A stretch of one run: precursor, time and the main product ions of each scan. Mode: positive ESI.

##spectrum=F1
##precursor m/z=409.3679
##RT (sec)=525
Peak m/z | intensity
--- | ---
391.3584 | 100
409.3713 | 50
98.9834 | 30
265.2523 | 26
392.3622 | 19
127.1100 | 16
407.3416 | 12
279.2296 | 11
373.3456 | 10
95.0830 | 9
123.1147 | 8
205.1560 | 8
109.0991 | 7
247.2412 | 7
193.1951 | 7
202.1865 | 6
81.0662 | 6
83.0833 | 6

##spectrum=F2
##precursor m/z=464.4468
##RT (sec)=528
Peak m/z | intensity
--- | ---
264.2691 | 100
464.4487 | 56
265.2704 | 33
282.2751 | 15
252.2683 | 9
434.4520 | 8
200.1994 | 7
446.4369 | 6
447.4269 | 5
283.2867 | 5
135.0871 | 5
417.3296 | 4
177.1139 | 3
81.1090 | 3
165.0915 | 3
286.2609 | 3
337.1612 | 3
421.3531 | 3

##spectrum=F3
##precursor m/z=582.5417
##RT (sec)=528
Peak m/z | intensity
--- | ---
264.2711 | 100
564.5352 | 57
562.5147 | 55
265.2736 | 36
563.5206 | 23
282.2757 | 20
558.0174 | 19
252.2681 | 19
565.5358 | 18
579.4383 | 14
283.2852 | 13
546.4946 | 13
582.5472 | 13
579.4819 | 13
544.5170 | 12
533.5197 | 12
580.4559 | 12
579.3838 | 11

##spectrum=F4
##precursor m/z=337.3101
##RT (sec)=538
Peak m/z | intensity
--- | ---
114.0922 | 100
337.3123 | 98
83.0858 | 82
321.3218 | 71
213.1981 | 69
300.7879 | 67
172.1638 | 65
81.0728 | 63
335.3138 | 59
93.0663 | 55
125.1297 | 55
273.2576 | 55
97.0987 | 51
139.1075 | 49
308.8986 | 49
133.1004 | 47
269.3017 | 47
210.2372 | 45

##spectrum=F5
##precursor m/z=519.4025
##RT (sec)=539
Peak m/z | intensity
--- | ---
519.4034 | 100
84.0432 | 19
98.9830 | 18
517.3344 | 7
517.4343 | 6
517.3788 | 5
516.3604 | 5
353.3404 | 4
198.1870 | 3
153.1334 | 3
155.1092 | 3
516.4368 | 3
280.2595 | 3
517.4734 | 3
258.2172 | 3
482.3565 | 3
165.1300 | 2
175.1200 | 2

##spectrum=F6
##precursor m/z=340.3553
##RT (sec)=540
Peak m/z | intensity
--- | ---
340.3577 | 100
338.3416 | 22
268.2990 | 7
83.0836 | 6
130.0693 | 4
135.1183 | 3
109.1075 | 3
96.0910 | 3
156.0810 | 3
223.1996 | 2
95.0852 | 2
157.1157 | 2
283.1765 | 2
216.2743 | 2
227.2560 | 2
338.1339 | 2
139.1061 | 2
151.1138 | 2

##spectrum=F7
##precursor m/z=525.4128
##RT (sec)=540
Peak m/z | intensity
--- | ---
525.4130 | 100
510.4883 | 31
282.2802 | 27
264.2676 | 23
236.2361 | 21
508.4827 | 19
283.2887 | 11
523.4890 | 11
523.6001 | 10
523.4207 | 10
522.6083 | 10
111.1155 | 9
506.4572 | 9
270.2865 | 9
405.3871 | 8
478.4589 | 7
272.2630 | 7
123.1243 | 7

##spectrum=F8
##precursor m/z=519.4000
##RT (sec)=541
Peak m/z | intensity
--- | ---
519.4044 | 100
236.2346 | 49
237.2390 | 24
84.0449 | 22
517.4805 | 19
516.3627 | 10
98.9813 | 10
516.4814 | 10
321.2310 | 10
264.2703 | 9
262.2534 | 9
517.4245 | 8
224.2322 | 8
436.3588 | 8
499.4762 | 8
504.3172 | 7
257.2122 | 7
359.2623 | 6

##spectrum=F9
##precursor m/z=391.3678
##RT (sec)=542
Peak m/z | intensity
--- | ---
391.3690 | 100
389.3819 | 6
248.0318 | 6
111.1115 | 6
82.0636 | 5
321.3225 | 5
342.9445 | 5
268.1401 | 5
371.4059 | 5
180.1259 | 4
152.0848 | 4
150.0347 | 4
337.3201 | 4
137.0671 | 4
225.1573 | 4
123.1149 | 4
138.0742 | 4
320.1407 | 3

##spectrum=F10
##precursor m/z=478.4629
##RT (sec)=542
Peak m/z | intensity
--- | ---
98.9834 | 100
478.4641 | 30
278.2861 | 29
267.1743 | 20
236.2379 | 13
435.3617 | 12
436.3658 | 12
266.2861 | 9
116.9936 | 8
460.4472 | 7
431.3496 | 6
167.0704 | 6
251.0473 | 5
254.2466 | 5
476.4122 | 5
153.0060 | 5
279.2827 | 5
282.2781 | 4

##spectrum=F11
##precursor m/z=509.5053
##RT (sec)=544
Peak m/z | intensity
--- | ---
509.5063 | 100
327.3385 | 36
310.3135 | 35
254.2494 | 32
236.2357 | 24
490.4640 | 24
492.4795 | 22
262.2525 | 21
271.2802 | 17
491.4622 | 14
282.2797 | 12
280.2575 | 12
228.2341 | 11
506.4290 | 9
264.2717 | 9
255.2518 | 8
272.2785 | 8
432.4836 | 8

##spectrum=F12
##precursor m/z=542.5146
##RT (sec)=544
Peak m/z | intensity
--- | ---
542.5178 | 100
524.5029 | 66
270.2804 | 36
256.2685 | 12
506.5012 | 11
540.5366 | 11
525.5109 | 9
288.2900 | 8
507.4975 | 8
540.4520 | 7
528.4803 | 6
257.2113 | 6
540.3862 | 6
268.2337 | 5
524.9086 | 5
165.0872 | 5
539.4084 | 5
285.2417 | 5

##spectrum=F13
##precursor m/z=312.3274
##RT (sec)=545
Peak m/z | intensity
--- | ---
312.3244 | 100
195.1744 | 11
266.1587 | 9
237.2338 | 8
265.2549 | 8
97.0983 | 6
231.1177 | 6
163.1479 | 6
95.0837 | 6
121.0668 | 6
247.2506 | 6
158.0566 | 5
83.0840 | 5
133.0969 | 5
252.1801 | 5
297.0833 | 5
139.1127 | 4
268.2223 | 4

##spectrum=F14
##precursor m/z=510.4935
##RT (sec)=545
Peak m/z | intensity
--- | ---
510.4901 | 100
262.2546 | 90
492.4789 | 74
490.4665 | 65
310.3098 | 35
292.2987 | 26
493.4775 | 24
508.5399 | 23
271.2799 | 23
200.2005 | 23
491.4584 | 23
282.2827 | 20
250.2514 | 16
474.4625 | 16
263.2636 | 15
226.2108 | 15
472.4503 | 15
283.2641 | 14

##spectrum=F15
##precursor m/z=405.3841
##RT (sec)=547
Peak m/z | intensity
--- | ---
405.3835 | 100
363.3377 | 23
364.3408 | 6
125.0720 | 4
403.3747 | 3
349.3107 | 2
365.3497 | 2
98.9773 | 1
129.0295 | 1
336.3543 | 1
362.3182 | 1
124.0597 | 1
180.1737 | 1
136.0546 | 1
151.0724 | 1
136.0723 | 1
249.1939 | 1
389.3673 | 1

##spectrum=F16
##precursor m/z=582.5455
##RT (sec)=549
Peak m/z | intensity
--- | ---
564.5353 | 100
582.5484 | 100
565.5377 | 52
264.2696 | 41
284.2940 | 39
266.2864 | 38
546.5229 | 22
580.5539 | 22
579.4598 | 16
566.4942 | 16
300.3032 | 15
302.3120 | 15
579.5086 | 15
285.2966 | 14
282.2824 | 14
558.0220 | 13
535.5120 | 13
566.5356 | 11

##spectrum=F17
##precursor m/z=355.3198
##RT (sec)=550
Peak m/z | intensity
--- | ---
187.1226 | 100
265.2537 | 38
186.1143 | 29
353.2910 | 29
199.1248 | 25
247.2437 | 21
181.1548 | 21
173.1128 | 20
135.1183 | 19
338.3404 | 18
266.2560 | 16
167.2113 | 15
200.1292 | 14
95.0834 | 13
97.0639 | 13
249.2588 | 11
291.2672 | 11
293.1342 | 11

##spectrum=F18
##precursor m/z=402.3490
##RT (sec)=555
Peak m/z | intensity
--- | ---
402.3485 | 100
137.0588 | 40
177.0905 | 27
138.0672 | 20
136.0495 | 11
150.0597 | 6
400.3133 | 4
163.0778 | 4
149.0613 | 3
359.2908 | 3
191.1042 | 3
93.0691 | 3
192.1100 | 3
121.0627 | 2
399.3713 | 2
309.1194 | 2
177.0596 | 2
314.3086 | 2

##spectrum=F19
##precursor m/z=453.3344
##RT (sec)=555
Peak m/z | intensity
--- | ---
453.3321 | 100
187.0370 | 91
188.0419 | 14
98.9846 | 5
265.2520 | 5
205.0493 | 5
247.2406 | 4
254.2842 | 4
450.3535 | 3
451.4140 | 2
228.0629 | 2
219.2128 | 2
255.1779 | 2
407.3382 | 2
121.0610 | 2
419.3905 | 2
201.1883 | 2
257.2442 | 2

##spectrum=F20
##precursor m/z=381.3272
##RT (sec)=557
Peak m/z | intensity
--- | ---
381.3259 | 100
187.1216 | 34
186.1150 | 8
213.1374 | 7
199.1221 | 6
188.1274 | 5
200.1262 | 4
172.0982 | 3
366.3021 | 3
173.1054 | 3
185.1095 | 3
145.0991 | 2
174.1145 | 2
149.0960 | 2
100.0740 | 2
175.1126 | 2
161.0961 | 2
125.1311 | 2

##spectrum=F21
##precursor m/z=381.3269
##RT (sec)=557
Peak m/z | intensity
--- | ---
381.3252 | 100
187.1241 | 29
186.1141 | 9
188.1235 | 7
199.1226 | 7
213.1369 | 4
200.1286 | 3
366.3087 | 2
366.2524 | 2
174.1176 | 2
338.3420 | 2
299.2415 | 1
379.3067 | 1
201.1418 | 1
172.1040 | 1
198.1125 | 1
367.3097 | 1
184.1242 | 1

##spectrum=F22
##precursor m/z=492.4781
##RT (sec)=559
Peak m/z | intensity
--- | ---
264.2703 | 100
492.4827 | 65
98.9842 | 35
236.2355 | 20
227.2021 | 20
265.2737 | 18
187.0354 | 16
453.3299 | 16
250.2526 | 14
474.4705 | 12
435.3607 | 8
475.4772 | 8
267.1712 | 7
282.2796 | 7
224.2455 | 6
333.2637 | 5
454.3372 | 5
446.3935 | 4

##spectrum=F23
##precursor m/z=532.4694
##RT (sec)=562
Peak m/z | intensity
--- | ---
532.4733 | 100
262.2531 | 8
264.2607 | 3
101.0697 | 3
530.3804 | 3
518.4897 | 2
227.1960 | 2
513.4546 | 2
430.5031 | 1
351.3841 | 1
414.1565 | 1
308.2618 | 1
309.1188 | 1
133.1005 | 1
198.9105 | 1
262.1912 | 1
530.4195 | 1
332.3018 | 1

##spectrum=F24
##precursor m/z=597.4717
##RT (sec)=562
Peak m/z | intensity
--- | ---
597.4712 | 100
532.4703 | 18
311.2971 | 7
397.2735 | 7
99.0808 | 6
175.1394 | 5
533.4675 | 5
302.2451 | 4
595.4730 | 4
185.1154 | 4
283.2430 | 4
578.5576 | 4
90.9781 | 3
132.9269 | 3
227.1967 | 3
594.6119 | 3
580.5530 | 3
532.4310 | 3

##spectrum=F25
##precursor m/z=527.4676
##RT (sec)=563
Peak m/z | intensity
--- | ---
227.2012 | 100
337.3098 | 91
228.2037 | 17
338.3151 | 11
255.2278 | 6
309.2821 | 5
382.3495 | 4
525.2855 | 4
525.4987 | 4
155.1439 | 4
524.5027 | 4
527.4679 | 3
339.3116 | 3
507.4989 | 3
383.3494 | 3
81.0654 | 3
121.1035 | 3
256.2349 | 3

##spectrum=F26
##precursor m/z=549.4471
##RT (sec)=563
Peak m/z | intensity
--- | ---
549.4491 | 100
547.4370 | 22
255.2318 | 12
131.0842 | 11
250.2553 | 10
285.2960 | 8
547.3758 | 7
227.2048 | 7
197.1280 | 7
493.9974 | 7
119.0842 | 6
546.4030 | 6
159.1193 | 6
355.3180 | 6
114.0925 | 5
535.5171 | 5
319.2378 | 5
320.3012 | 5

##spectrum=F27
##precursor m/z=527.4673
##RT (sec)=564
Peak m/z | intensity
--- | ---
227.1999 | 100
337.3117 | 60
338.3124 | 20
228.2039 | 17
309.2787 | 7
527.4705 | 7
525.2839 | 7
524.4620 | 6
255.2290 | 6
382.3447 | 5
506.4764 | 5
339.3254 | 4
85.1001 | 4
507.4291 | 3
325.2754 | 3
355.3135 | 3
525.3945 | 3
143.1042 | 3

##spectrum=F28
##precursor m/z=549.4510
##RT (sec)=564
Peak m/z | intensity
--- | ---
547.4324 | 100
549.4491 | 87
255.2268 | 11
199.1694 | 9
227.1991 | 9
489.3999 | 9
530.4910 | 8
375.2752 | 7
268.2682 | 7
349.2642 | 7
490.3957 | 7
262.2608 | 7
175.1472 | 7
547.3600 | 6
547.5215 | 6
169.1036 | 6
270.2740 | 5
264.2682 | 5

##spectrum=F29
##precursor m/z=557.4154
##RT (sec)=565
Peak m/z | intensity
--- | ---
538.5198 | 100
270.2787 | 42
539.5223 | 34
557.4211 | 32
520.5097 | 29
284.2948 | 27
252.2685 | 27
521.5146 | 12
240.2668 | 10
266.2849 | 10
540.5292 | 9
288.2856 | 7
124.0853 | 6
339.2870 | 6
271.2816 | 6
268.2625 | 6
254.2500 | 5
502.4991 | 5

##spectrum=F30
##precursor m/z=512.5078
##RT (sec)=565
Peak m/z | intensity
--- | ---
512.5052 | 100
492.4783 | 92
264.2674 | 91
494.4930 | 90
236.2363 | 57
270.2788 | 46
252.2682 | 41
493.4782 | 35
495.4951 | 27
242.2478 | 23
265.2726 | 22
237.2407 | 18
282.2787 | 16
288.2899 | 14
474.4684 | 14
253.2720 | 9
271.2798 | 6
224.2325 | 6

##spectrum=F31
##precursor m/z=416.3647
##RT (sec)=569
Peak m/z | intensity
--- | ---
416.3639 | 100
151.0760 | 99
191.1075 | 23
150.0689 | 22
152.0803 | 13
123.0799 | 7
205.1157 | 6
177.0930 | 6
414.2979 | 5
122.0710 | 5
95.0839 | 5
163.0764 | 4
264.1583 | 4
206.1290 | 3
397.3322 | 3
113.0096 | 3
135.0842 | 3
414.3732 | 3

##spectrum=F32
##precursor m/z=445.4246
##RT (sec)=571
Peak m/z | intensity
--- | ---
402.3730 | 100
443.3315 | 72
403.3780 | 42
141.1668 | 23
399.2340 | 15
269.2400 | 15
445.4277 | 14
85.0975 | 14
93.0675 | 13
253.2900 | 13
183.2070 | 13
404.3805 | 13
311.3380 | 12
127.1461 | 11
165.0240 | 9
113.1315 | 9
137.0973 | 8
407.3836 | 8

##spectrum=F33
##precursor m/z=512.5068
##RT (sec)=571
Peak m/z | intensity
--- | ---
494.4944 | 100
512.5035 | 99
495.4998 | 38
256.2634 | 38
270.2802 | 24
284.2934 | 23
242.2487 | 13
496.5009 | 9
476.4898 | 9
238.2528 | 9
228.2365 | 9
226.2522 | 8
252.2686 | 7
285.2942 | 7
257.2667 | 6
477.4844 | 6
266.2809 | 5
271.2837 | 5

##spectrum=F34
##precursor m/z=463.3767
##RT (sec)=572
Peak m/z | intensity
--- | ---
463.3778 | 100
370.1840 | 15
369.3645 | 15
460.4084 | 14
197.2221 | 13
307.2746 | 11
311.3356 | 11
461.2973 | 11
243.1158 | 10
113.1382 | 10
167.1125 | 10
183.2148 | 10
322.1072 | 10
153.0490 | 9
309.2765 | 9
141.1643 | 9
430.3662 | 9
129.0682 | 8

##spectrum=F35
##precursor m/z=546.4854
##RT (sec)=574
Peak m/z | intensity
--- | ---
546.4876 | 100
264.2690 | 43
544.5102 | 19
265.2745 | 6
526.5014 | 5
543.4926 | 4
262.2516 | 4
527.5033 | 3
211.2047 | 3
253.2719 | 3
544.4498 | 3
165.0950 | 3
282.2751 | 3
300.2920 | 2
271.2983 | 2
252.2721 | 2
440.2488 | 2
543.3712 | 2

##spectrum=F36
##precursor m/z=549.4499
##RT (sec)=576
Peak m/z | intensity
--- | ---
549.4490 | 100
546.4877 | 19
264.2682 | 19
547.4878 | 19
377.3017 | 11
536.4985 | 4
547.4290 | 4
252.2684 | 4
282.2821 | 4
236.2350 | 3
546.4077 | 3
529.5104 | 2
547.3719 | 2
135.1158 | 2
378.2994 | 2
532.5175 | 2
349.2689 | 2
518.4965 | 2

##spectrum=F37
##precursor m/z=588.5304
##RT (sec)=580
Peak m/z | intensity
--- | ---
264.2700 | 100
570.5236 | 81
571.5312 | 24
265.2731 | 21
252.2695 | 14
282.2823 | 12
552.5126 | 8
585.5286 | 6
586.4933 | 6
262.2478 | 5
263.2517 | 4
572.4368 | 4
236.2408 | 4
572.5203 | 4
284.2943 | 4
266.2751 | 3
283.2839 | 3
135.1145 | 3

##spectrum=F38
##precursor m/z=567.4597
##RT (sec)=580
Peak m/z | intensity
--- | ---
567.4600 | 100
552.5345 | 18
284.2954 | 13
264.2664 | 7
534.5255 | 6
553.5375 | 6
266.2828 | 5
282.2793 | 4
527.4023 | 3
254.2924 | 2
285.2964 | 2
528.3999 | 2
268.2622 | 2
310.3122 | 2
302.3003 | 2
250.2503 | 2
564.5565 | 2
506.4269 | 2

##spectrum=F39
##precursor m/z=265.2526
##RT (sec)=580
Peak m/z | intensity
--- | ---
265.2540 | 100
95.0861 | 26
149.1299 | 20
247.2425 | 20
135.1193 | 20
82.0712 | 17
97.0988 | 16
79.0542 | 10
183.1727 | 10
222.1556 | 10
205.1025 | 9
83.0840 | 9
99.0789 | 9
139.1129 | 9
165.1645 | 8
246.1223 | 8
163.1508 | 8
137.1282 | 7

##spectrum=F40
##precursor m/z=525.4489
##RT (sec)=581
Peak m/z | intensity
--- | ---
525.4492 | 100
250.2520 | 16
506.4932 | 16
264.2705 | 10
507.4967 | 5
251.2552 | 4
327.2260 | 3
268.2640 | 3
252.2684 | 2
245.1467 | 2
523.4289 | 2
265.2695 | 2
282.2760 | 2
488.4806 | 1
508.5023 | 1
238.2511 | 1
270.2829 | 1
236.2366 | 1

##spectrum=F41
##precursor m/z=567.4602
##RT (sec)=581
Peak m/z | intensity
--- | ---
567.4601 | 100
552.5341 | 8
266.2854 | 4
553.5461 | 4
264.2697 | 4
564.5386 | 3
282.2777 | 3
284.2907 | 3
528.4003 | 2
565.5674 | 2
327.3412 | 2
121.1009 | 2
267.2879 | 1
535.5219 | 1
534.5223 | 1
165.1250 | 1
285.2972 | 1
283.3014 | 1

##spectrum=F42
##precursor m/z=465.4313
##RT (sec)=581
Peak m/z | intensity
--- | ---
447.4226 | 100
465.4322 | 52
448.4272 | 35
183.1723 | 12
109.1025 | 12
265.2545 | 11
463.2991 | 10
183.9920 | 9
211.1118 | 9
98.9824 | 8
463.3845 | 8
85.1035 | 8
163.1562 | 8
347.2246 | 8
430.4123 | 8
123.1149 | 7
309.3082 | 7
321.2647 | 7

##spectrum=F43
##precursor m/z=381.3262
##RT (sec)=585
Peak m/z | intensity
--- | ---
381.3254 | 100
211.1219 | 20
187.1240 | 12
212.1280 | 7
199.1246 | 5
186.1138 | 5
200.1273 | 3
368.3180 | 3
197.1069 | 3
366.3122 | 3
198.1140 | 3
213.1399 | 2
188.1245 | 2
174.1163 | 2
195.0998 | 1
183.0900 | 1
379.1780 | 1
170.0860 | 1

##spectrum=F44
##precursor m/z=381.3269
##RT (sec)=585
Peak m/z | intensity
--- | ---
381.3272 | 100
211.1241 | 17
187.1230 | 13
186.1156 | 6
197.1077 | 5
199.1238 | 4
212.1264 | 3
213.1366 | 2
198.1111 | 2
188.1255 | 2
196.0981 | 2
210.1173 | 2
185.1075 | 2
200.1286 | 1
174.1164 | 1
172.0999 | 1
267.1845 | 1
379.3254 | 1

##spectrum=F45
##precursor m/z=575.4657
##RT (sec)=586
Peak m/z | intensity
--- | ---
575.4642 | 100
573.5329 | 93
572.5044 | 30
250.2565 | 15
558.5202 | 14
573.4606 | 11
264.2681 | 9
375.2871 | 9
573.3582 | 8
559.5521 | 7
573.3934 | 7
572.4435 | 6
433.3244 | 6
536.5509 | 6
129.0907 | 5
252.2469 | 5
293.2159 | 5
238.2559 | 5

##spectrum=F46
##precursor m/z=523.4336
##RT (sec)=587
Peak m/z | intensity
--- | ---
523.4344 | 100
508.5074 | 49
284.2938 | 21
270.2795 | 14
509.5110 | 12
252.2691 | 12
266.2846 | 11
242.2478 | 10
302.3067 | 5
490.4964 | 4
256.2644 | 4
285.2970 | 3
288.2870 | 3
254.2860 | 2
111.1155 | 2
480.3275 | 2
253.2686 | 2
240.2641 | 2

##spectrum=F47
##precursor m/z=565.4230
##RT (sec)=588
Peak m/z | intensity
--- | ---
565.4272 | 100
546.5224 | 26
547.5327 | 15
326.2680 | 13
264.2710 | 11
284.2978 | 11
282.2802 | 8
310.3053 | 8
563.3726 | 8
266.2830 | 7
550.5197 | 7
544.5103 | 6
562.3423 | 6
563.4512 | 6
562.3928 | 6
527.4056 | 4
114.0961 | 4
299.1187 | 4

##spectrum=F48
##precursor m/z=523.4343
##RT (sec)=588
Peak m/z | intensity
--- | ---
523.4343 | 100
508.5085 | 95
284.2943 | 29
266.2835 | 17
242.2477 | 17
270.2786 | 16
509.5101 | 16
256.2638 | 15
252.2694 | 13
95.0849 | 9
302.3066 | 7
109.1022 | 5
238.2566 | 5
490.5053 | 4
506.4926 | 3
271.2835 | 3
254.2841 | 3
267.2891 | 2

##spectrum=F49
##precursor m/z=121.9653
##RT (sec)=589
Peak m/z | intensity
--- | ---
121.9651 | 100
106.0666 | 4

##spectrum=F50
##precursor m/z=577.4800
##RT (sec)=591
Peak m/z | intensity
--- | ---
577.4801 | 100
575.4655 | 85
250.2525 | 9
558.5256 | 8
375.2823 | 3
382.3540 | 3
238.2531 | 2
574.5121 | 2
251.2577 | 2
559.5316 | 1
165.0904 | 1
229.1444 | 1
562.5172 | 1
321.2421 | 1
575.3632 | 1
322.2439 | 1
264.2668 | 1
389.3752 | 1

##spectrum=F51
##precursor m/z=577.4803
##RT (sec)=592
Peak m/z | intensity
--- | ---
575.4650 | 100
577.4800 | 75
558.5157 | 3
250.2563 | 2
255.2324 | 2
574.5186 | 2
559.5240 | 2
256.2427 | 1
562.5177 | 1
574.4733 | 1
561.5083 | 1

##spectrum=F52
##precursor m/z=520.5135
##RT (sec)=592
Peak m/z | intensity
--- | ---
264.2679 | 100
520.5110 | 40
265.2728 | 32
282.2780 | 26
479.3219 | 17
252.2703 | 14
124.9360 | 11
502.5108 | 6
250.2549 | 6
517.3758 | 6
251.2542 | 6
480.3480 | 5
118.0877 | 5
497.3570 | 5
266.2690 | 5
518.3384 | 4
137.1273 | 4
127.1443 | 4

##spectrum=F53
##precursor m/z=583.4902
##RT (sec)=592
Peak m/z | intensity
--- | ---
583.4928 | 100
581.4790 | 41
564.5430 | 7
264.2671 | 7
217.1234 | 4
136.1171 | 4
283.2635 | 4
390.3748 | 3
167.0719 | 3
264.2415 | 3
416.1771 | 2
424.1674 | 2
101.0688 | 2
541.1107 | 2
538.5380 | 2
82.0647 | 2
289.1168 | 2
562.5196 | 2

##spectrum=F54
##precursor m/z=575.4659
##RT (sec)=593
Peak m/z | intensity
--- | ---
575.4656 | 100
255.2316 | 12
337.3107 | 7
250.2519 | 4
338.3238 | 3
573.5357 | 3
573.3983 | 3
256.2391 | 2
561.5222 | 2
559.5255 | 2
573.5002 | 2
183.1743 | 1
395.9482 | 1
227.1975 | 1
355.3213 | 1
573.3545 | 1
270.6967 | 1
177.1135 | 1

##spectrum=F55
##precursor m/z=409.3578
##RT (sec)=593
Peak m/z | intensity
--- | ---
409.3597 | 100
187.1229 | 31
255.2239 | 6
188.1225 | 5
199.1243 | 5
319.1266 | 4
186.1080 | 4
239.2418 | 4
93.0674 | 3
213.1425 | 3
214.1449 | 3
340.9651 | 3
407.1578 | 3
407.2089 | 3
407.4106 | 3
140.0637 | 3
406.9948 | 3
293.0878 | 3

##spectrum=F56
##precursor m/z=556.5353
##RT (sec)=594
Peak m/z | intensity
--- | ---
538.5220 | 100
556.5287 | 100
284.2935 | 44
266.2859 | 39
539.5243 | 32
255.2309 | 32
553.3467 | 24
337.3056 | 23
554.4302 | 21
520.5100 | 20
554.3853 | 15
338.3224 | 14
281.2553 | 13
354.2521 | 10
355.3396 | 10
553.5349 | 10
553.4484 | 10
101.0693 | 9

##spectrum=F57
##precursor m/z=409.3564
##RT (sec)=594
Peak m/z | intensity
--- | ---
409.3573 | 100
187.1228 | 34
199.1245 | 10
186.1205 | 6
174.1138 | 5
200.1306 | 5
407.2821 | 4
197.1103 | 4
407.3482 | 4
289.1852 | 4
205.2025 | 3
188.1292 | 3
391.2971 | 3
309.0804 | 3
169.0604 | 3
177.1270 | 3
393.3035 | 3
173.1078 | 2

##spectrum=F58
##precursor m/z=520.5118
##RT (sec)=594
Peak m/z | intensity
--- | ---
264.2688 | 100
520.5066 | 78
265.2706 | 28
517.3438 | 16
282.2800 | 13
479.3257 | 13
480.3335 | 9
502.4971 | 7
503.5070 | 6
135.1134 | 6
252.2554 | 6
224.0667 | 4
283.2856 | 4
501.3903 | 4
236.2379 | 4
281.2918 | 4
98.9845 | 3
130.0695 | 3

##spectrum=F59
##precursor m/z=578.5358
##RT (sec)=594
Peak m/z | intensity
--- | ---
561.5082 | 100
575.4633 | 89
369.3778 | 69
576.4695 | 65
227.2012 | 44
311.3314 | 44
562.5054 | 40
253.2874 | 39
575.3776 | 33
85.0999 | 30
233.1758 | 23
370.3711 | 20
575.3116 | 18
87.0407 | 17
560.5420 | 16
117.0816 | 15
479.3217 | 15
576.3694 | 13

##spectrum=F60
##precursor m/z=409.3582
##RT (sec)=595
Peak m/z | intensity
--- | ---
409.3575 | 100
187.1246 | 27
186.1150 | 9
172.1016 | 7
199.1172 | 6
200.1352 | 6
174.1167 | 4
214.1408 | 4
173.1033 | 3
185.1089 | 3
323.1233 | 2
198.2111 | 2
407.2410 | 2
201.1365 | 2
407.2898 | 2
213.1410 | 2
229.0324 | 2
179.0663 | 2

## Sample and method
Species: Homo sapiens
Acquired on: maXis
Preparation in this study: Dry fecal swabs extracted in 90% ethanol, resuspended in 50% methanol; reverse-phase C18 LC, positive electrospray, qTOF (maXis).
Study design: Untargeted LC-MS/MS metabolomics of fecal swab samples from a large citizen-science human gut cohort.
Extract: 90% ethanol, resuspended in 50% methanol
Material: feces
Clinical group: unhealthy (not otherwise specified)
Title: AmericanGut3K dataset
Keywords: Fecal
Repository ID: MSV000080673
